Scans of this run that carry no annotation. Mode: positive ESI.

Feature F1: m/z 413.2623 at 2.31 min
         m/z    intensité
=========================
     173.125          1.8
     295.195         17.8
     324.330          9.4
     353.150          2.8
     353.265          2.8
     367.304          4.1
     377.276          2.4
     377.331          5.1
     395.296          7.4
     413.267        100.0

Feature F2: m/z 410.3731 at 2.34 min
         m/z    intensité
=========================
      59.062         14.7
     132.141          5.3
     149.023          2.7
     369.218          2.5
     369.239          2.5
     392.324          5.1
     393.317          5.1
     410.374        100.0

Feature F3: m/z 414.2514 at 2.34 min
         m/z    intensité
=========================
      59.062         23.3
     295.193        100.0
     296.198         23.4
     325.335         39.7
     354.229         55.6
     354.256         29.8
     356.350         76.5
     397.228         39.1
     397.281         22.6
     397.317         24.1

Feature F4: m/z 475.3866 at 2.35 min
         m/z    intensité
=========================
      59.063          7.4
     295.195        100.0
     307.109          7.1
     313.200          9.8
     355.213         56.2
     355.248         14.8
     415.194          8.2
     415.272         12.3
     440.342         12.7
     458.332         19.6

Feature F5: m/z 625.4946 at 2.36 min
         m/z    intensité
=========================
      59.063          4.7
     449.266          7.3
     524.372         12.5
     547.255          3.2
     563.312          3.8
     565.256         11.9
     565.289          9.1
     608.451          2.3
     623.362          2.3
     625.497        100.0

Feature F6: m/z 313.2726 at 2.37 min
         m/z    intensité
=========================
      91.054         89.6
     149.022        100.0
     181.073          3.6
     205.087         30.5
     239.076          6.1
     263.227          4.9
     281.242          8.9
     295.187          7.5
     295.211          3.9
     313.275          9.5

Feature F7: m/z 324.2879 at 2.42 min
         m/z    intensité
=========================
     131.077          8.8
     149.022         83.3
     205.087         35.5
     223.112         11.3
     279.158         57.5
     282.165         11.3
     289.165         12.2
     289.193         14.7
     306.266         18.5
     324.287        100.0

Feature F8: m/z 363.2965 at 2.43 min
         m/z    intensité
=========================
      59.062         44.3
     149.024         13.5
     247.147          6.6
     251.054         21.5
     290.215         11.2
     310.244          8.2
     322.203          8.4
     322.218         30.6
     345.218         12.2
     363.301        100.0

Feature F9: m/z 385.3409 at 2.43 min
         m/z    intensité
=========================
      59.063          4.2
     133.109          3.3
     147.115          4.0
     161.134          3.3
     303.265          3.3
     325.203         11.1
     339.309          3.5
     367.337          8.2
     368.332          4.1
     385.345        100.0

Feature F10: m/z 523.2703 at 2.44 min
         m/z    intensité
=========================
      59.063          8.0
     322.311          6.8
     403.210         19.7
     416.313          5.5
     434.318         18.9
     463.213         11.2
     487.352          4.3
     505.343          5.3
     506.340         13.3
     523.272        100.0

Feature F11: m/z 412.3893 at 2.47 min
         m/z    intensité
=========================
      59.063         25.2
     149.063          1.5
     227.126          1.7
     376.319         32.4
     394.371          1.7
     395.313          1.4
     412.389        100.0

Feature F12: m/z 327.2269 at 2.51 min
         m/z    intensité
=========================
      62.066          0.6
      98.985          2.8
     153.061          0.8
     174.986          1.1
     215.025          1.3
     250.997          1.5
     251.013          1.0
     309.207          0.6
     310.284          1.4
     327.226        100.0

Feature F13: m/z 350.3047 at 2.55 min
         m/z    intensité
=========================
      79.056         17.4
     123.080         13.4
     151.101         50.0
     289.251         15.4
     309.213        100.0
     315.276         34.8
     332.160         22.0
     333.200         22.0
     333.282         49.5
     333.324         27.5

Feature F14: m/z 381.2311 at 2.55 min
         m/z    intensité
=========================
     321.208        100.0
     322.208          3.7
     363.304         14.1

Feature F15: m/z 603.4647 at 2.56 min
         m/z    intensité
=========================
     250.184          3.6
     321.207        100.0
     542.242         14.3
     603.459         94.8

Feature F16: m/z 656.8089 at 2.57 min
         m/z    intensité
=========================
     525.180          4.6
     527.177         10.1
     581.241         18.8
     582.242          9.5
     583.246         36.3
     637.303         52.1
     639.309        100.0
     640.309         12.2
     654.324          7.9
     656.806         19.4

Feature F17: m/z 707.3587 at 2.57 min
         m/z    intensité
=========================
      71.060         16.0
     184.070          4.6
     637.290          6.2
     637.317          9.4
     654.314          2.5
     654.335          6.3
     654.352          4.4
     656.767          6.3
     659.272          5.4
     707.359        100.0

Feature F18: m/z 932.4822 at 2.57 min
         m/z    intensité
=========================
     581.241         14.6
     637.301        100.0
     654.328         46.0
     932.486         12.0

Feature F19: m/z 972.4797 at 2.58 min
         m/z    intensité
=========================
     581.240         18.5
     637.302        100.0
     638.309         13.2
     654.329         38.7
     655.333          4.2
     972.476         24.7

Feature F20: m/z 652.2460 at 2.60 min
         m/z    intensité
=========================
     184.070         13.8
     309.272          3.0
     322.210          3.1
     493.161          5.8
     523.172          4.9
     579.215         12.0
     635.290        100.0
     637.297         14.9
     637.326          5.5

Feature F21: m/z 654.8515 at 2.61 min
         m/z    intensité
=========================
     337.024          6.8
     393.086          6.9
     469.118          4.2
     525.180         20.6
     526.185          4.5
     581.242         66.5
     582.247         20.0
     637.304        100.0
     638.310         66.0

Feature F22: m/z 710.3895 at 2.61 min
         m/z    intensité
=========================
      74.099          5.9
     393.083          0.6
     525.179          2.0
     581.240         10.7
     637.270          1.5
     637.304         18.3
     637.345          0.7
     710.387        100.0

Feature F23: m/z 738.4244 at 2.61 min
         m/z    intensité
=========================
     101.109          0.8
     102.091          4.9
     102.128         16.2
     525.178          1.8
     581.241         10.0
     637.304         27.7
     659.286          1.9
     738.415        100.0

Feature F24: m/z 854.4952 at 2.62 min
         m/z    intensité
=========================
     581.240         15.4
     637.305        100.0
     638.312          5.6
     654.329         53.9
     854.497          5.0

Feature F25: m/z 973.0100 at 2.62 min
         m/z    intensité
=========================
     525.178          3.2
     581.242         18.9
     582.245          8.3
     637.304        100.0
     638.309         60.2
     654.331         35.5
     655.335         20.9

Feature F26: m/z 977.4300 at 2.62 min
         m/z    intensité
=========================
     659.287        100.0
     660.291          8.1
     977.436         94.3

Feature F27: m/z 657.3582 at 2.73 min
         m/z    intensité
=========================
     527.186          3.1
     528.189          4.7
     581.242          3.9
     582.245          4.0
     583.247          9.8
     584.249         27.3
     637.304         10.4
     638.307         10.4
     639.311          7.4
     640.313        100.0

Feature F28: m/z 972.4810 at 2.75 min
         m/z    intensité
=========================
     581.242         13.5
     637.304        100.0
     638.309          6.0
     654.332         27.8
     972.479         29.3

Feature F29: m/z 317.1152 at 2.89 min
         m/z    intensité
=========================
     128.948          0.9
     179.102          1.1
     214.951          2.4
     256.965         14.0
     282.249          2.1
     317.115        100.0

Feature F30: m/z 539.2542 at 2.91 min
         m/z    intensité
=========================
     107.053          3.6
     159.080         23.4
     175.011          4.9
     231.072          2.7
     231.082          2.4
     253.125          4.5
     389.140          2.5
     477.246          4.1
     483.197         13.2
     539.256        100.0

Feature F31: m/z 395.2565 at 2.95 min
         m/z    intensité
=========================
     116.110          1.0
     321.206         19.5
     334.921          1.6
     335.003          2.4
     377.135          1.7
     377.304          2.6
     378.317          1.7
     395.253        100.0

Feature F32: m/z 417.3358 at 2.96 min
         m/z    intensité
=========================
     175.112          5.4
     191.107          9.4
     245.213          5.9
     251.182          4.4
     299.273          4.5
     353.316         22.5
     371.328         15.0
     381.311         36.2
     399.322         84.6
     417.333        100.0

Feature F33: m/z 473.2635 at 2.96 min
         m/z    intensité
=========================
      59.063         12.4
      88.071          2.7
      88.112         88.7
     473.263        100.0

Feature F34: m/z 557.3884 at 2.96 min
         m/z    intensité
=========================
     122.070         19.9
     159.078         13.5
     160.085          7.4
     175.019          3.6
     358.076          5.1
     436.317         26.9
     475.321          5.3
     484.198         12.5
     540.252         88.1
     557.390        100.0

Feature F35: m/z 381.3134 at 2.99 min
         m/z    intensité
=========================
     102.128         12.0
     103.134          4.7
     209.131         10.9
     227.147          8.7
     237.163          4.4
     241.160          5.4
     251.175          5.5
     255.174          4.4
     363.300         21.6
     381.308        100.0

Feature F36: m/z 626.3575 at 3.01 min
         m/z    intensité
=========================
      88.115         10.7
     104.106          5.5
     566.266         19.2
     568.294          6.4
     609.336         13.3
     626.362        100.0

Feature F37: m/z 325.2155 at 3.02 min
         m/z    intensité
=========================
      88.114         62.7
     149.019         54.4
     150.031         40.9
     158.993         28.1
     224.100        100.0
     224.171         25.0
     267.169         27.3
     280.178         28.0
     284.300         45.6
     310.231         29.4

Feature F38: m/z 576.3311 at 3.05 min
         m/z    intensité
=========================
     119.085         28.5
     133.066          6.9
     235.144          7.3
     263.128         19.2
     279.166          6.9
     280.186          8.5
     281.161          5.9
     397.193         11.4
     531.277        100.0
     531.310          5.9

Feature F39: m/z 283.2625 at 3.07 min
         m/z    intensité
=========================
     114.960         24.6
     121.098         25.3
     135.114         47.9
     149.135         35.1
     153.126         28.4
     195.175         24.1
     209.194         24.9
     247.240        100.0
     265.251         92.9
     283.260         96.7

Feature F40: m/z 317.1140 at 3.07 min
         m/z    intensité
=========================
      59.062          1.9
      88.119          0.9
     128.949          1.7
     146.081          0.6
     216.108          2.2
     246.230          0.8
     256.968         13.0
     282.250          3.4
     300.144          0.9
     317.114        100.0

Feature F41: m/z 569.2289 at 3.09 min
         m/z    intensité
=========================
     491.281          2.7
     507.271          1.8
     509.286          3.6
     569.228        100.0

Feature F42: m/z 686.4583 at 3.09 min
         m/z    intensité
=========================
     149.020         25.0
     167.030          5.9
     221.173         23.2
     250.177         34.5
     266.165          5.6
     279.156         23.2
     301.139          8.5
     362.296         19.8
     391.282         70.4
     408.310        100.0

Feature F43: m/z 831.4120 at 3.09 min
         m/z    intensité
=========================
     184.068          4.0
     301.145         16.0
     553.248        100.0
     671.483          6.2
     813.541          6.8
     831.422          7.6

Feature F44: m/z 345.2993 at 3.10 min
         m/z    intensité
=========================
      71.088          4.4
      95.086          4.3
     181.010          4.4
     253.253         21.2
     262.979          9.4
     285.170         18.9
     327.289        100.0
     328.019          4.3
     328.082         45.4
     345.297         56.5

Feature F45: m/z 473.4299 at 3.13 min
         m/z    intensité
=========================
      59.062        100.0
      88.113         36.1
     301.144         16.6
     310.220         14.4
     384.253          8.4
     399.224          7.5
     413.268         23.5
     415.275          7.7
     420.236          7.7
     473.423         72.2

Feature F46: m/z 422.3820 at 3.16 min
         m/z    intensité
=========================
      89.062          4.9
     133.086          3.5
     195.123         12.4
     323.224          4.0
     369.317         13.5
     369.366          4.3
     387.321         13.9
     387.343          6.0
     405.356        100.0
     422.381         51.5

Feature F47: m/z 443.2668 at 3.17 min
         m/z    intensité
=========================
     309.210         89.3
     323.226         97.9
     324.236          3.6
     341.236          5.4
     383.247         40.1
     383.304          3.3
     443.269        100.0

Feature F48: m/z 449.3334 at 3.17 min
         m/z    intensité
=========================
      59.062         32.8
     104.992          6.0
     307.235          3.1
     315.234          7.1
     367.280         75.1
     389.235          4.7
     389.263         23.1
     414.251          2.4
     449.339        100.0

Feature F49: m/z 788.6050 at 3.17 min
         m/z    intensité
=========================
     184.076          8.4
     309.208          5.9
     443.268         13.5
     444.273         10.0
     647.484          6.4
     668.523         10.5
     728.549         12.2
     770.501          6.2
     771.573          8.4
     788.606        100.0

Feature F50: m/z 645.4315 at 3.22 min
         m/z    intensité
=========================
     301.072          3.1
     301.140        100.0
     367.282         14.1
     585.401          5.4

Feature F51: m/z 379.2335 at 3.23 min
         m/z    intensité
=========================
     101.115         16.2
     151.099         29.8
     225.129         12.1
     232.075         47.2
     250.082         81.0
     258.969         13.0
     338.199         95.1
     361.343         25.6
     362.210         20.5
     362.332        100.0

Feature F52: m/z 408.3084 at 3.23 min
         m/z    intensité
=========================
      81.018         13.8
     149.024         14.5
     206.150         10.9
     220.165         10.3
     221.174         84.2
     250.177        100.0
     266.172         27.2
     362.301         26.9
     391.281         10.0
     408.306         79.5

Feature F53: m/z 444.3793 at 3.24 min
         m/z    intensité
=========================
      59.063         38.7
     310.211          5.0
     323.224          5.8
     324.227         16.3
     325.244          1.5
     384.248          5.2
     444.378        100.0

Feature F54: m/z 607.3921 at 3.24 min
         m/z    intensité
=========================
     301.140         61.7
     323.225        100.0
     329.242         32.7
     547.245          6.5
     607.399         91.6

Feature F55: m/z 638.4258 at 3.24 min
         m/z    intensité
=========================
      59.064         12.8
     339.283          2.6
     385.349          1.9
     525.188          1.6
     582.241          3.4
     582.259          2.0
     603.525          4.8
     621.297          5.4
     621.330          1.9
     638.427        100.0

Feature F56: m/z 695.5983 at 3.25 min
         m/z    intensité
=========================
      59.063         10.5
     350.305          8.3
     351.306        100.0
     580.532         10.2
     635.494          3.6
     695.593         37.0

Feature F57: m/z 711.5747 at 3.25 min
         m/z    intensité
=========================
     367.281        100.0
     651.540          6.2
     711.569         21.4

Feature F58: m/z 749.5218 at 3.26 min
         m/z    intensité
=========================
     367.278          3.9
     391.222          2.7
     405.228          8.1
     405.298         20.7
     465.250         19.2
     615.469          9.4
     629.473         51.4
     689.496         88.0
     732.450          2.8
     749.519        100.0

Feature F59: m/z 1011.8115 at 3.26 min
         m/z    intensité
=========================
     401.260          4.3
     443.254          4.5
     635.484          4.7
     667.516         83.1
     727.448          4.9
     727.534          5.4
     727.560          5.2
     951.672          5.9
     951.716         13.7
    1011.799        100.0

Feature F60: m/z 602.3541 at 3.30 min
         m/z    intensité
=========================
     166.022          4.0
     279.161          5.2
     464.279          5.0
     482.204         10.2
     482.235          7.3
     542.257          4.8
     542.309          5.4
     542.337          4.2
     560.311          4.9
     602.357        100.0

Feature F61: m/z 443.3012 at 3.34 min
         m/z    intensité
=========================
     309.203          7.6
     323.223        100.0
     354.338          3.1
     383.248         25.0
     425.341          3.6
     443.306         24.0

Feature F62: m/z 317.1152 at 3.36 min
         m/z    intensité
=========================
      59.061          0.8
     171.120          0.6
     187.117          1.4
     256.960         11.5
     282.246          3.7
     300.153          1.7
     300.183          0.9
     317.115        100.0

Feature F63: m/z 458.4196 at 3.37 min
         m/z    intensité
=========================
      59.062          8.7
      88.114         63.4
     165.093         14.1
     315.172          5.8
     398.295          8.1
     423.308         24.6
     423.360         21.8
     440.361         10.2
     441.322         30.8
     458.424        100.0

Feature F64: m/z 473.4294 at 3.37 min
         m/z    intensité
=========================
      59.063        100.0
      88.112         60.0
     369.178         13.6
     410.930         19.2
     413.263         78.6
     413.282         60.0
     413.348         19.2
     414.270         26.4
     455.359         45.4
     473.430         88.8

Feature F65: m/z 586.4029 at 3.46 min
         m/z    intensité
=========================
     119.085         53.1
     273.250         45.7
     281.133         21.1
     413.258         35.8
     435.318         26.2
     439.330         52.7
     524.302         23.0
     551.446         23.6
     569.383         92.0
     569.402        100.0

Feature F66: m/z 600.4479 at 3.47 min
         m/z    intensité
=========================
     133.086          3.0
     177.090         24.8
     327.180          4.7
     414.262          2.7
     415.250         12.1
     425.322          2.6
     453.357          3.8
     499.303          6.7
     540.251          4.0
     600.450        100.0

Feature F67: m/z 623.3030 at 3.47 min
         m/z    intensité
=========================
      59.061          5.8
     212.161          1.4
     230.180          2.0
     336.323          2.6
     413.266          3.4
     563.180          1.4
     563.208          3.9
     563.233          3.3
     563.299         11.6
     623.301        100.0

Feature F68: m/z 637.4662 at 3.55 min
         m/z    intensité
=========================
     337.020          5.8
     515.255         10.3
     517.318         59.9
     525.186         12.8
     535.333          8.1
     577.278         12.6
     577.344         10.8
     581.240         41.1
     628.956         13.0
     637.463        100.0

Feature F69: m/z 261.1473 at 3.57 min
         m/z    intensité
=========================
      98.975        100.0
      99.978         11.4
     140.000         25.2
     141.040          7.1
     158.994         40.0
     159.032         20.6
     159.997         11.3
     201.025         16.2
     219.059         24.9
     244.221         13.9

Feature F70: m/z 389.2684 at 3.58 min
         m/z    intensité
=========================
      69.072          8.3
     129.054         18.4
     130.057          7.6
     147.067          6.1
     149.022        100.0
     167.032         14.5
     260.194          9.8
     279.154          7.1
     372.319         51.4
     389.267         67.1

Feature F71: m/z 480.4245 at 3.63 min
         m/z    intensité
=========================
      88.113         51.1
      89.114         13.9
     167.992         58.5
     427.347         21.6
     439.329         72.1
     445.329         11.0
     445.372         13.8
     462.253         43.6
     463.396        100.0
     480.419         77.4

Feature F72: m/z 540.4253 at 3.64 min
         m/z    intensité
=========================
     165.088         13.9
     189.088         10.4
     191.105         18.7
     211.099          7.4
     235.100         10.1
     253.110         22.7
     480.276         10.8
     499.297         17.1
     523.397         50.5
     540.427        100.0

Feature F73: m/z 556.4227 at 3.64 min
         m/z    intensité
=========================
      59.060          3.5
     177.089         23.0
     269.100          2.9
     371.198          3.0
     371.224          7.7
     515.268          7.1
     539.249          3.6
     539.357          2.4
     539.410          4.0
     556.428        100.0

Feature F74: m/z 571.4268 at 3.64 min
         m/z    intensité
=========================
      89.062          4.4
     133.085          3.0
     177.114          4.1
     309.185          4.0
     341.338          3.2
     413.261          7.6
     562.902          5.8
     562.925         13.5
     563.416          5.1
     571.433        100.0

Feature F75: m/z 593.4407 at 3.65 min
         m/z    intensité
=========================
      89.063          1.0
     203.028          2.2
     203.042          0.7
     205.087          1.5
     309.200          3.7
     492.232          4.6
     533.205          4.8
     533.297          5.4
     584.927         11.9
     593.433        100.0

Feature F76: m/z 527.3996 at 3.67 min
         m/z    intensité
=========================
     133.086         12.6
     155.093          4.0
     177.110          6.8
     221.142          5.7
     353.200          2.4
     385.360          2.5
     469.281          2.8
     510.385          3.9
     518.899         25.0
     527.399        100.0

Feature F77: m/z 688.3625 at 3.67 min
         m/z    intensité
=========================
     149.022         33.5
     279.157         16.5
     280.165         26.9
     391.290         71.3
     392.281         43.2
     393.290         60.9
     431.228         18.8
     551.274         23.2
     671.332         58.4
     688.366        100.0

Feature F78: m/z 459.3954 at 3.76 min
         m/z    intensité
=========================
      59.062         48.3
     135.118          2.5
     161.130          1.8
     191.178          1.9
     301.140          7.7
     401.341          4.0
     424.361         17.6
     442.368          3.3
     459.395        100.0

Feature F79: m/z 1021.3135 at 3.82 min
         m/z    intensité
=========================
     423.341         14.9
     621.332         18.1
     820.671         57.1
     821.135        100.0
     839.120         21.0
     959.502         22.5
     961.235         16.9
     961.323         16.9
     961.655         16.9
    1021.315         79.6

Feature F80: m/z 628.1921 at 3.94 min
         m/z    intensité
=========================
     223.064         23.7
     267.000         15.4
     281.050         16.7
     297.079          9.2
     341.022         12.4
     355.070         89.1
     371.099        100.0
     429.085         11.2
     445.117         25.0
     628.197         82.4

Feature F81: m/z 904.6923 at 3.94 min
         m/z    intensité
=========================
     177.105          0.9
     603.525          1.2
     604.514          0.9
     604.536          2.1
     605.539          3.8
     605.567          2.2
     886.571          1.3
     887.636          1.4
     887.674          2.5
     904.685        100.0

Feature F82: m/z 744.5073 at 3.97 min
         m/z    intensité
=========================
     184.073         13.1
     354.333          6.2
     354.407          1.6
     603.531          1.6
     685.432          1.6
     709.495          1.6
     726.502         15.7
     727.387          2.2
     727.577          1.4
     744.516        100.0

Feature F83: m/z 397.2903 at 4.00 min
         m/z    intensité
=========================
     154.036          1.1
     155.032         13.3
     173.040         16.5
     285.165         20.8
     285.194          1.0
     338.336          1.6
     397.294        100.0

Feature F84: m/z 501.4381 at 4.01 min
         m/z    intensité
=========================
      59.064         15.9
     111.057          3.2
     111.092         29.3
     413.271          1.4
     428.351          1.5
     441.325          5.8
     441.363          1.5
     443.344          3.8
     484.320          2.1
     501.439        100.0

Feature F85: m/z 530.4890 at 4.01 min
         m/z    intensité
=========================
      88.115          7.3
     204.982          8.5
     265.003          7.1
     317.104         58.2
     413.274         11.1
     429.230          7.4
     489.251        100.0
     495.389         11.0
     507.268          7.8
     530.488         11.5

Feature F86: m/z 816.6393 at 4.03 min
         m/z    intensité
=========================
     184.074         10.5
     339.287          2.6
     397.291          2.9
     639.495          5.7
     657.511          7.2
     675.510          4.9
     780.511          5.6
     798.535         20.9
     799.616          7.0
     816.632        100.0

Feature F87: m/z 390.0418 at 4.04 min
         m/z    intensité
=========================
     112.047          3.2
     133.083          3.4
     149.024        100.0
     167.029         75.0
     243.186         14.0
     279.159         39.6
     355.208          5.6
     355.283         16.9
     373.247         23.1
     373.321         52.0

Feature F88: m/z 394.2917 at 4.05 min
         m/z    intensité
=========================
     149.023         66.9
     150.026         77.3
     151.027        100.0
     152.030         36.2
     167.033          7.9
     168.037         10.8
     169.039         16.5
     281.167         11.2
     282.166         10.2
     394.293         87.8

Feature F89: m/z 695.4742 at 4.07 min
         m/z    intensité
=========================
     219.175        100.0
     242.111          7.7
     416.254         10.8
     580.536         46.2
     622.373         10.3
     622.393          7.4
     678.417         15.4
     678.446         26.0
     678.467         10.5
     695.466         80.2

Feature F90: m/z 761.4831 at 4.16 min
         m/z    intensité
=========================
     179.106          2.8
     184.073          7.8
     219.173         55.2
     360.329          2.1
     361.326          2.7
     602.475          3.0
     688.390          2.0
     743.526          4.3
     744.461          6.6
     761.483        100.0

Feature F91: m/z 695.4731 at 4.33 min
         m/z    intensité
=========================
      59.064          2.4
     219.174         43.7
     579.542          1.9
     580.539         10.9
     622.403          1.6
     678.464          1.5
     695.476        100.0

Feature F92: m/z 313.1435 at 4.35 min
         m/z    intensité
=========================
      91.054         72.7
     116.109          3.8
     149.023        100.0
     170.082          4.6
     170.131          4.0
     205.082         33.7
     239.073          7.6
     296.187          4.3
     296.322          3.5
     313.143         58.6

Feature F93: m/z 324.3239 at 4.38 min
         m/z    intensité
=========================
      95.086          1.1
     149.022         12.6
     168.065          1.0
     205.086          5.0
     223.131          1.2
     279.156         17.4
     282.178          1.0
     282.190          1.0
     289.153          1.0
     324.326        100.0

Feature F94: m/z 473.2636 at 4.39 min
         m/z    intensité
=========================
      59.063         16.6
     102.126          2.1
     301.136          2.4
     348.936          1.5
     366.993          1.2
     413.267         30.2
     414.261          6.2
     414.278          2.1
     438.371          1.7
     473.266        100.0

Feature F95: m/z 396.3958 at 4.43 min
         m/z    intensité
=========================
      59.062         82.0
     118.082          3.4
     118.123          6.5
     171.083          4.3
     184.077          4.5
     284.169          3.4
     295.189          8.0
     355.263          4.4
     379.363          4.3
     396.390        100.0

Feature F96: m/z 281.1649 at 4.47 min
         m/z    intensité
=========================
     121.027          3.5
     149.023         54.6
     150.026         78.0
     151.027        100.0
     206.090          7.4
     207.089         14.1
     281.164         23.2

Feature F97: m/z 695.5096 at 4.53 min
         m/z    intensité
=========================
     340.299          1.1
     413.256          1.2
     415.273          1.4
     512.445         14.9
     580.507          3.2
     580.538          8.1
     580.560          5.9
     636.423         12.8
     636.445          5.4
     695.509        100.0

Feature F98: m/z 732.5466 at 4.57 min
         m/z    intensité
=========================
     184.074         11.8
     311.253          0.9
     337.279          1.0
     339.285          1.9
     573.488         17.3
     591.489          4.4
     672.501          1.2
     673.425          1.1
     714.505         14.1
     732.539        100.0

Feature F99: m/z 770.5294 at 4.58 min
         m/z    intensité
=========================
     184.072          1.9
     587.463         12.1
     629.525          0.6
     629.564          0.6
     711.454         13.1
     770.531        100.0

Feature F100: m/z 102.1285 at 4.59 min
         m/z    intensité
=========================
      60.048        100.0
      60.083         21.0
      84.084          3.4
     102.128         78.0

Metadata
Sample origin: Homo sapiens
Study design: Lipidomics of HuH-7_Lok liver cells with stable overexpression of NAFLD-associated genes (TM6SF2 wild type and E167K variant) or antisense knockdown, grown in delipidated serum medium and loaded with oleic acid. The design compares variant and wild-type overexpression with vector controls, and knockdown with scrambled controls.
Strain: HuH-7_Lok
Method: positive mode QTOF
Material: cells
Dose: 200 uM
Time: 24 hours
Treatment: BSA-oleic acid
Medium: delipidated serum DMEM
Genotype: LOC antisense knockdown
Title: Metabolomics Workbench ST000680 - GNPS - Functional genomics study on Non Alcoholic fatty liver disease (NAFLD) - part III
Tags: Metabolomics Workbench, ST000680, MS analysis
MassIVE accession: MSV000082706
